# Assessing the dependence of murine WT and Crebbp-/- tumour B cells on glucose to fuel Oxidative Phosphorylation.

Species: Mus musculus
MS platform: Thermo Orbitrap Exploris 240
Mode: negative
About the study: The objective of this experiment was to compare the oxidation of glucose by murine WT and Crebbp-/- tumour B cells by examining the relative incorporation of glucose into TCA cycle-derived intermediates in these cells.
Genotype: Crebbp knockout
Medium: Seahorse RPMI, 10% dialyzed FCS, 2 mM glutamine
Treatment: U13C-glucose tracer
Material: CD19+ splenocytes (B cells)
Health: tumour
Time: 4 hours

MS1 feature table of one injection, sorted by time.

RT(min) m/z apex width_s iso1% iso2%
5.71 378.109 9.4e4 8 23 -
5.71 405.190 3.3e4 11 - -
5.73 298.080 1.2e5 10 26 -
5.73 408.200 7.2e4 10 - -
5.73 300.087 3.8e4 8 - -
5.73 375.099 3.4e4 7 - -
5.73 296.114 3.3e4 67 - -
5.73 143.046 3.1e4 10 - -
5.74 421.168 2.0e5 222 - -
5.74 235.085 1.7e5 9 28 -
5.74 237.091 5.9e4 10 - -
5.76 116.072 2.1e5 14 - -
5.76 313.931 4.2e4 90 - -
5.77 164.035 6.1e4 92 - -
5.77 527.133 5.4e4 86 - -
5.77 167.035 3.1e4 30 - -
5.79 610.212 4.0e4 90 - -
5.79 375.190 3.4e4 10 - -
5.79 192.103 3.3e4 188 - -
5.79 96.985 3.3e4 163 - -
5.80 106.041 2.4e5 5 - -
5.80 136.991 1.1e5 149 - -
5.80 123.116 6.9e4 10 - -
5.80 443.150 3.9e4 88 - -
5.80 361.125 3.0e4 21 - -
5.82 298.087 1.3e5 11 - -
5.82 231.087 3.3e4 25 - -
5.83 335.210 7.9e4 13 - -
5.83 843.344 4.2e4 88 - -
5.83 183.082 4.0e4 8 - -
5.83 357.094 3.8e4 92 - -
5.85 172.993 5.2e4 104 - -
5.85 292.016 5.0e4 46 - -
5.87 312.011 8.2e4 84 - -
5.87 288.058 7.5e4 125 - -
5.87 366.035 6.2e4 104 - -
5.87 395.090 6.1e4 91 - -
5.88 166.059 6.6e4 37 - -
5.90 108.082 3.0e4 25 - -
5.91 290.029 9.6e4 84 - -
